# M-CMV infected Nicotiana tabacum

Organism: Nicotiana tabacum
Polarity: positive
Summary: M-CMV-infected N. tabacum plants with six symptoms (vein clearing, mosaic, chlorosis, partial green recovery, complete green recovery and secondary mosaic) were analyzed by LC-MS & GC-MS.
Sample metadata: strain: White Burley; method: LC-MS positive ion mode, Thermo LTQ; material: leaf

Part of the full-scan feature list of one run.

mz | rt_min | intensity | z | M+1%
401.3 | 4.56 | 1.5e4 | - | -
821.4 | 4.56 | 1.0e4 | - | -
846.6 | 4.57 | 1.9e4 | 1 | 42
845.6 | 4.57 | 1.9e4 | - | -
507.6 | 4.57 | 1.4e4 | 1 | 52
542.6 | 4.57 | 1.2e4 | - | -
588.6 | 4.57 | 1.1e4 | - | -
498.5 | 4.57 | 1.1e4 | - | -
274.3 | 4.57 | 1.1e4 | - | -
461.5 | 4.57 | 1.1e4 | - | -
582.3 | 4.57 | 1.0e4 | - | -
275.3 | 4.57 | 9.9e3 | - | -
543.8 | 4.57 | 9.4e3 | - | -
927.9 | 4.57 | 3.9e4 | - | -
484.3 | 4.57 | 1.4e4 | - | -
491.2 | 4.57 | 1.3e4 | - | -
631.5 | 4.57 | 9.7e3 | - | -
236.2 | 4.58 | 1.8e4 | - | -
779.2 | 4.58 | 1.2e4 | - | -
268.2 | 4.59 | 3.1e4 | - | -
623.6 | 4.59 | 1.3e4 | 1 | 56
517.7 | 4.59 | 1.2e4 | - | -
541.5 | 4.59 | 1.0e4 | - | -
214.3 | 4.59 | 5.6e4 | - | -
215.2 | 4.59 | 1.5e4 | - | -
346.4 | 4.59 | 1.1e4 | - | -
272.3 | 4.60 | 2.9e4 | - | -
253.1 | 4.60 | 2.6e4 | - | -
86.4 | 4.60 | 2.3e4 | - | -
827.6 | 4.61 | 2.6e4 | - | -
803.5 | 4.61 | 1.3e4 | 1 | 77
462.3 | 4.61 | 1.2e4 | - | -
372.1 | 4.61 | 4.2e4 | - | -
510.3 | 4.61 | 3.7e4 | - | -
254.2 | 4.61 | 1.9e4 | - | -
567.4 | 4.61 | 9.9e3 | - | -
432.8 | 4.62 | 3.3e4 | - | -
134.1 | 4.62 | 2.8e4 | - | -
230.2 | 4.62 | 2.7e4 | - | -
440.1 | 4.62 | 2.5e4 | 1 | 31
